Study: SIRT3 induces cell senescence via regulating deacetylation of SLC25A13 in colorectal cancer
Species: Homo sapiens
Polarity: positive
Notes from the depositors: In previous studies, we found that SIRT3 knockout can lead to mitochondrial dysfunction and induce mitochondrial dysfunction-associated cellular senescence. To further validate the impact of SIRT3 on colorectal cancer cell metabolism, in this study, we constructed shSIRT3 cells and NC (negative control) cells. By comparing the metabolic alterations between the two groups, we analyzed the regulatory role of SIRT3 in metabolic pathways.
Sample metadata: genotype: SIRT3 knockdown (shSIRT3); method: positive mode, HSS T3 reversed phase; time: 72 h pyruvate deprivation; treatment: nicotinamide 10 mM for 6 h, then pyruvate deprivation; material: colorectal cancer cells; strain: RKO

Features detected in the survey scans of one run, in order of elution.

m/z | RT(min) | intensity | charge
136.075 | 8.39 | 5.8e5 | -
229.063 | 8.39 | 4.4e5 | -
217.096 | 8.40 | 3.3e6 | -
144.080 | 8.40 | 1.3e6 | -
399.125 | 8.40 | 7.1e5 | -
249.156 | 8.40 | 6.8e5 | -
218.174 | 8.40 | 5.5e5 | -
117.102 | 8.40 | 5.3e5 | -
156.101 | 8.40 | 4.0e5 | -
457.110 | 8.42 | 3.8e6 | 1
167.037 | 8.42 | 1.9e6 | -
211.143 | 8.42 | 1.4e6 | -
406.162 | 8.42 | 8.1e5 | -
300.215 | 8.42 | 7.8e5 | -
303.190 | 8.42 | 6.0e5 | -
357.213 | 8.44 | 1.9e6 | 2
308.051 | 8.44 | 1.3e6 | -
460.252 | 8.44 | 1.3e6 | 1
244.080 | 8.44 | 9.2e5 | -
318.143 | 8.44 | 7.5e5 | -
219.112 | 8.44 | 6.3e5 | -
432.278 | 8.44 | 6.3e5 | -
231.112 | 8.44 | 6.1e5 | -
226.070 | 8.44 | 4.4e5 | -
278.068 | 8.44 | 4.0e5 | -
160.096 | 8.45 | 2.3e6 | -
295.127 | 8.45 | 1.1e6 | -
404.110 | 8.45 | 5.6e5 | -
111.522 | 8.45 | 3.9e5 | -
216.086 | 8.47 | 1.7e6 | -
190.122 | 8.47 | 1.2e6 | -
705.135 | 8.47 | 8.1e5 | 3
952.293 | 8.47 | 5.3e5 | 3
651.126 | 8.47 | 5.0e5 | -
651.203 | 8.47 | 4.5e5 | -
769.420 | 8.47 | 4.1e5 | -
230.045 | 8.49 | 2.7e6 | -
150.058 | 8.49 | 2.2e6 | -
779.514 | 8.49 | 2.0e6 | -
779.605 | 8.49 | 1.9e6 | -
779.696 | 8.49 | 1.8e6 | -
659.821 | 8.49 | 1.5e6 | -
659.667 | 8.49 | 1.4e6 | -
714.471 | 8.49 | 1.3e6 | 3
857.465 | 8.49 | 1.2e6 | -
659.898 | 8.49 | 1.2e6 | -
174.057 | 8.49 | 9.7e5 | -
714.973 | 8.49 | 9.6e5 | -
769.239 | 8.49 | 9.2e5 | -
133.031 | 8.49 | 8.7e5 | -
104.053 | 8.49 | 8.5e5 | -
705.219 | 8.49 | 8.0e5 | -
167.081 | 8.49 | 7.9e5 | -
214.050 | 8.49 | 7.8e5 | -
479.178 | 8.49 | 7.1e5 | -
660.053 | 8.49 | 6.8e5 | -
769.148 | 8.49 | 5.6e5 | -
650.894 | 8.49 | 5.6e5 | -
857.164 | 8.49 | 5.4e5 | 2
320.949 | 8.49 | 4.9e5 | -
115.075 | 8.49 | 4.0e5 | -
166.053 | 8.49 | 3.7e5 | -
660.207 | 8.49 | 3.6e5 | -
360.211 | 8.49 | 3.6e5 | -
159.064 | 8.50 | 2.8e6 | -
714.722 | 8.50 | 2.1e6 | -
714.639 | 8.50 | 2.1e6 | -
714.555 | 8.50 | 1.7e6 | 3
779.332 | 8.50 | 1.6e6 | -
857.365 | 8.50 | 1.5e6 | -
659.744 | 8.50 | 1.4e6 | -
779.787 | 8.50 | 1.2e6 | -
659.975 | 8.50 | 1.2e6 | 1
779.879 | 8.50 | 1.1e6 | -
857.565 | 8.50 | 1.1e6 | -
857.265 | 8.50 | 1.1e6 | -
190.052 | 8.50 | 8.7e5 | -
198.075 | 8.50 | 8.1e5 | -
779.970 | 8.50 | 8.0e5 | -
279.169 | 8.50 | 7.9e5 | -
705.052 | 8.50 | 7.7e5 | 3
769.056 | 8.50 | 7.4e5 | -
952.738 | 8.50 | 6.8e5 | -
440.146 | 8.50 | 6.8e5 | 1
952.516 | 8.50 | 5.9e5 | -
659.512 | 8.50 | 5.6e5 | -
166.049 | 8.50 | 5.6e5 | -
840.441 | 8.50 | 5.0e5 | -
330.226 | 8.50 | 4.9e5 | -
857.766 | 8.50 | 4.8e5 | -
780.061 | 8.50 | 4.7e5 | -
245.127 | 8.50 | 4.3e5 | -
650.972 | 8.50 | 4.2e5 | -
206.117 | 8.50 | 3.9e5 | -
476.304 | 8.50 | 3.8e5 | -
716.055 | 8.50 | 3.7e5 | -
650.817 | 8.50 | 3.7e5 | -
420.724 | 8.52 | 2.8e6 | 2
241.108 | 8.52 | 1.6e6 | -
779.423 | 8.52 | 1.6e6 | -
659.590 | 8.52 | 1.1e6 | -
952.405 | 8.52 | 1.0e6 | -
190.089 | 8.52 | 8.5e5 | -
769.328 | 8.52 | 6.0e5 | -
768.964 | 8.52 | 4.5e5 | -
952.850 | 8.52 | 4.5e5 | -
744.766 | 8.52 | 3.7e5 | -
141.090 | 8.52 | 3.7e5 | -
134.993 | 8.53 | 1.3e6 | -
375.128 | 8.53 | 7.5e5 | -
779.241 | 8.53 | 7.3e5 | -
651.049 | 8.53 | 7.1e5 | -
292.946 | 8.53 | 7.0e5 | -
205.914 | 8.53 | 5.9e5 | -
705.302 | 8.53 | 5.6e5 | -
129.102 | 8.53 | 5.6e5 | -
113.059 | 8.53 | 5.3e5 | -
612.691 | 8.53 | 4.9e5 | -
195.087 | 8.53 | 4.5e5 | -
715.888 | 8.53 | 3.7e5 | -
148.060 | 8.53 | 3.6e5 | -
248.112 | 8.55 | 7.0e5 | -
714.388 | 8.55 | 5.2e5 | -
217.106 | 8.55 | 4.5e5 | -
144.101 | 8.55 | 4.5e5 | -
257.098 | 8.55 | 3.9e5 | -
168.101 | 8.57 | 1.5e6 | -
212.091 | 8.57 | 1.2e6 | -
186.112 | 8.57 | 7.1e5 | -
320.698 | 8.57 | 6.5e5 | -
190.106 | 8.57 | 4.2e5 | -
474.231 | 8.57 | 4.2e5 | -
451.216 | 8.58 | 6.2e5 | -
112.076 | 8.61 | 2.0e6 | -
291.132 | 8.61 | 1.1e6 | -
323.104 | 8.61 | 4.5e5 | -
991.181 | 8.61 | 4.1e5 | -
780.968 | 8.61 | 3.8e5 | -
238.071 | 8.63 | 2.7e6 | -
246.078 | 8.63 | 2.0e6 | -
262.073 | 8.63 | 1.3e6 | -
152.070 | 8.63 | 8.5e5 | -
200.073 | 8.63 | 5.8e5 | -
661.052 | 8.63 | 3.7e5 | -
276.125 | 8.65 | 1.8e6 | -
438.203 | 8.65 | 1.0e6 | -
414.246 | 8.65 | 8.3e5 | -
194.153 | 8.65 | 5.1e5 | -
517.194 | 8.65 | 4.9e5 | -
381.098 | 8.66 | 3.7e6 | 2
502.183 | 8.66 | 9.6e5 | -
162.003 | 8.66 | 6.1e5 | -
382.096 | 8.66 | 5.5e5 | -
109.076 | 8.66 | 4.1e5 | -
252.122 | 8.68 | 1.4e6 | -
660.898 | 8.68 | 3.6e5 | -
243.133 | 8.69 | 6.1e5 | -
337.174 | 8.69 | 5.1e5 | -
464.204 | 8.69 | 5.0e5 | -
110.522 | 8.69 | 5.0e5 | -
781.059 | 8.69 | 4.2e5 | -
102.091 | 8.71 | 2.6e6 | -
210.075 | 8.71 | 9.9e5 | -
99.531 | 8.71 | 8.1e5 | -
174.054 | 8.71 | 5.8e5 | -
273.089 | 8.71 | 4.3e5 | -
113.096 | 8.73 | 8.9e5 | -
149.117 | 8.73 | 4.3e5 | -
171.098 | 8.73 | 4.2e5 | -
121.031 | 8.73 | 3.6e5 | -
171.992 | 8.74 | 2.1e6 | -
184.099 | 8.74 | 8.5e5 | -
235.097 | 8.74 | 3.9e5 | -
185.106 | 8.76 | 1.4e6 | -
317.205 | 8.76 | 5.3e5 | -
183.091 | 8.76 | 3.8e5 | -
453.341 | 8.78 | 2.2e6 | 1
137.026 | 8.78 | 1.5e6 | -
170.117 | 8.78 | 1.2e6 | -
188.127 | 8.78 | 1.0e6 | -
210.109 | 8.78 | 6.1e5 | -
142.122 | 8.78 | 5.9e5 | -
314.085 | 8.78 | 4.3e5 | -
174.021 | 8.79 | 4.3e6 | -
167.033 | 8.79 | 2.3e6 | 1
348.068 | 8.79 | 8.7e5 | -
126.091 | 8.79 | 7.3e5 | -
475.323 | 8.79 | 6.0e5 | -
227.174 | 8.79 | 5.5e5 | -
110.521 | 8.79 | 5.0e5 | -
705.135 | 8.79 | 4.6e5 | -
190.049 | 8.79 | 3.8e5 | -
172.005 | 8.81 | 1.2e6 | -
186.148 | 8.81 | 7.1e5 | -
242.065 | 8.82 | 3.5e6 | -
199.987 | 8.82 | 2.6e6 | -
242.033 | 8.82 | 1.0e6 | -
111.117 | 8.82 | 9.8e5 | -
228.085 | 8.82 | 8.9e5 | -
439.099 | 8.82 | 7.9e5 | 1
286.090 | 8.82 | 6.3e5 | -
206.041 | 8.82 | 5.2e5 | -
322.595 | 8.82 | 5.0e5 | -
786.159 | 8.82 | 4.3e5 | -
991.054 | 8.82 | 4.2e5 | -
227.982 | 8.82 | 3.9e5 | -
321.597 | 8.84 | 5.6e6 | 2
420.039 | 8.84 | 1.1e6 | -
705.051 | 8.84 | 7.2e5 | -
160.042 | 8.84 | 5.6e5 | -
642.186 | 8.84 | 5.5e5 | -
331.257 | 8.84 | 4.5e5 | -
483.152 | 8.84 | 4.5e5 | -
123.091 | 8.84 | 4.2e5 | -
248.057 | 8.86 | 1.3e6 | -
779.696 | 8.86 | 7.9e5 | -
156.065 | 8.87 | 1.8e6 | -
263.083 | 8.87 | 6.9e5 | -
241.202 | 8.87 | 6.8e5 | -
110.521 | 8.87 | 5.3e5 | -
272.130 | 8.87 | 3.7e5 | -
102.034 | 8.91 | 1.1e6 | -
351.189 | 8.91 | 5.5e5 | -
278.101 | 8.91 | 4.2e5 | -
220.063 | 8.92 | 5.1e5 | -
183.101 | 8.92 | 3.8e5 | -
167.012 | 8.92 | 3.6e5 | -
284.055 | 8.94 | 6.2e5 | -
420.541 | 8.94 | 3.7e5 | -
116.107 | 8.95 | 9.7e5 | -
110.522 | 8.97 | 7.4e5 | -
263.091 | 8.99 | 1.2e6 | -
120.055 | 8.99 | 8.6e5 | -
174.112 | 9.00 | 1.5e6 | -
111.039 | 9.00 | 1.4e6 | -
76.040 | 9.00 | 5.4e5 | -
320.170 | 9.00 | 5.0e5 | -
346.174 | 9.00 | 4.3e5 | -
476.123 | 9.00 | 4.3e5 | -
169.976 | 9.02 | 2.8e6 | -
449.150 | 9.02 | 1.6e6 | -
233.076 | 9.02 | 9.6e5 | -
202.106 | 9.02 | 5.5e5 | -
288.179 | 9.02 | 4.8e5 | -
780.970 | 9.02 | 3.8e5 | -
472.172 | 9.03 | 8.5e5 | -
182.117 | 9.05 | 1.9e6 | -
515.167 | 9.05 | 1.2e6 | 1
204.122 | 9.05 | 5.7e5 | -
200.127 | 9.07 | 9.9e5 | -
277.067 | 9.07 | 8.6e5 | -
262.073 | 9.07 | 5.7e5 | -
204.104 | 9.07 | 4.2e5 | -
314.127 | 9.08 | 1.7e6 | 1
174.184 | 9.08 | 1.1e6 | -
186.112 | 9.08 | 5.6e5 | -
130.159 | 9.08 | 3.5e5 | -
287.214 | 9.10 | 5.1e6 | 1
317.188 | 9.10 | 1.7e6 | -
396.157 | 9.10 | 1.1e6 | -
462.188 | 9.10 | 4.7e5 | -
210.075 | 9.13 | 1.5e6 | -
274.142 | 9.13 | 1.1e6 | 2
172.132 | 9.13 | 6.3e5 | -
547.277 | 9.13 | 5.1e5 | -
246.032 | 9.13 | 4.4e5 | -
234.205 | 9.15 | 2.1e6 | -
220.063 | 9.15 | 7.9e5 | -
440.146 | 9.16 | 7.6e5 | -
110.522 | 9.16 | 6.0e5 | -
212.091 | 9.16 | 5.3e5 | -
97.991 | 9.16 | 4.1e5 | -
262.106 | 9.18 | 1.6e6 | -
225.086 | 9.18 | 3.8e5 | -
234.111 | 9.18 | 3.5e5 | -
123.044 | 9.20 | 1.3e6 | -
227.153 | 9.21 | 1.9e6 | -
120.080 | 9.21 | 1.7e6 | -
208.096 | 9.21 | 1.4e6 | -
123.080 | 9.21 | 5.4e5 | -
299.147 | 9.23 | 1.7e6 | -
321.129 | 9.23 | 1.5e6 | -
352.131 | 9.23 | 1.1e6 | -
135.080 | 9.23 | 8.5e5 | -
256.080 | 9.23 | 7.0e5 | -
273.166 | 9.23 | 5.3e5 | -
344.205 | 9.23 | 4.8e5 | -
265.163 | 9.23 | 4.5e5 | -
165.075 | 9.23 | 4.4e5 | -
251.184 | 9.23 | 4.3e5 | -
244.063 | 9.25 | 1.3e6 | -
454.162 | 9.25 | 8.1e5 | -
246.078 | 9.25 | 5.0e5 | -
238.106 | 9.25 | 4.6e5 | -
262.073 | 9.25 | 3.6e5 | -
150.054 | 9.25 | 3.5e5 | -
360.190 | 9.26 | 6.5e5 | -
287.145 | 9.26 | 5.7e5 | -
315.660 | 9.28 | 2.2e6 | 2
194.080 | 9.28 | 8.1e5 | -
410.136 | 9.30 | 3.5e6 | 1
168.101 | 9.30 | 1.2e6 | -
218.138 | 9.30 | 9.9e5 | -
214.106 | 9.30 | 9.0e5 | -
377.656 | 9.30 | 4.5e5 | -
278.101 | 9.30 | 3.9e5 | -
344.663 | 9.31 | 8.6e5 | -
110.522 | 9.33 | 8.7e5 | -
448.209 | 9.33 | 8.0e5 | -
460.118 | 9.33 | 4.7e5 | -
139.017 | 9.33 | 3.6e5 | -
427.151 | 9.35 | 1.4e6 | -
345.219 | 9.35 | 1.2e6 | -
335.104 | 9.35 | 5.8e5 | -
186.221 | 9.35 | 3.6e5 | -
273.089 | 9.36 | 4.5e5 | -
137.059 | 9.36 | 3.9e5 | -
206.080 | 9.38 | 1.1e6 | -
402.203 | 9.38 | 4.0e5 | -
325.120 | 9.38 | 3.7e5 | -
160.042 | 9.39 | 1.3e6 | -
284.117 | 9.39 | 1.2e6 | -
114.109 | 9.39 | 1.2e6 | -
143.103 | 9.39 | 7.2e5 | -
329.187 | 9.39 | 6.7e5 | -
210.184 | 9.39 | 5.4e5 | -
857.465 | 9.39 | 4.8e5 | -
167.103 | 9.39 | 4.2e5 | -
659.821 | 9.41 | 6.5e5 | -
153.054 | 9.41 | 4.3e5 | -
157.592 | 9.41 | 4.1e5 | -
179.063 | 9.43 | 3.1e6 | -
115.964 | 9.43 | 8.3e5 | -
198.075 | 9.43 | 7.7e5 | -
375.096 | 9.43 | 7.0e5 | -
769.236 | 9.43 | 5.8e5 | -
100.510 | 9.43 | 5.1e5 | -
317.314 | 9.44 | 1.1e6 | -
270.216 | 9.44 | 9.4e5 | -
227.211 | 9.44 | 7.4e5 | -
424.151 | 9.44 | 6.3e5 | -
544.229 | 9.44 | 3.7e5 | -
139.075 | 9.44 | 3.6e5 | -
857.664 | 9.44 | 3.5e5 | -
507.147 | 9.46 | 2.6e6 | 1
190.033 | 9.46 | 1.9e6 | 2
244.083 | 9.46 | 1.4e6 | -
157.133 | 9.46 | 1.3e6 | -
288.157 | 9.46 | 1.2e6 | 2
310.208 | 9.46 | 9.4e5 | -
306.094 | 9.46 | 8.9e5 | -
191.033 | 9.46 | 7.4e5 | -
211.546 | 9.46 | 7.2e5 | -
714.471 | 9.46 | 6.7e5 | 2
705.052 | 9.46 | 5.9e5 | -
952.736 | 9.46 | 5.4e5 | -
659.975 | 9.46 | 4.8e5 | -
202.560 | 9.46 | 4.2e5 | -
132.076 | 9.46 | 3.8e5 | -
450.167 | 9.47 | 1.8e6 | 1
128.106 | 9.47 | 9.4e5 | -
360.013 | 9.47 | 6.1e5 | -
705.218 | 9.47 | 5.2e5 | -
659.590 | 9.47 | 4.2e5 | -
693.689 | 9.49 | 2.3e6 | 3
171.101 | 9.49 | 4.2e5 | -
779.878 | 9.51 | 3.8e5 | -
110.522 | 9.52 | 7.0e5 | -
500.240 | 9.52 | 5.0e5 | -
127.111 | 9.52 | 4.9e5 | -
109.101 | 9.54 | 2.1e6 | -
403.090 | 9.55 | 3.9e5 | -
190.070 | 9.59 | 4.3e5 | -
216.122 | 9.59 | 3.9e5 | -
232.168 | 9.60 | 2.3e6 | 1
544.229 | 9.60 | 1.1e6 | 1
198.148 | 9.60 | 9.2e5 | -
188.200 | 9.60 | 6.7e5 | -
216.158 | 9.60 | 6.5e5 | -
238.140 | 9.60 | 5.3e5 | -
156.020 | 9.60 | 4.9e5 | -
149.023 | 9.62 | 4.8e6 | 1
163.038 | 9.62 | 4.2e6 | 1
181.049 | 9.62 | 1.4e6 | -
111.080 | 9.62 | 6.3e5 | -
217.106 | 9.64 | 1.1e6 | -
239.088 | 9.64 | 7.9e5 | -
199.089 | 9.65 | 4.5e5 | -
779.879 | 9.65 | 3.9e5 | -
163.132 | 9.68 | 1.2e6 | -
185.114 | 9.68 | 8.9e5 | -
309.225 | 9.68 | 7.9e5 | -
247.239 | 9.68 | 6.0e5 | -
857.263 | 9.68 | 5.5e5 | 2
687.686 | 9.68 | 4.4e5 | 3
857.564 | 9.68 | 3.8e5 | -
172.955 | 9.68 | 3.6e5 | -
659.743 | 9.70 | 6.0e5 | -
952.515 | 9.70 | 5.9e5 | -
331.207 | 9.70 | 5.8e5 | -
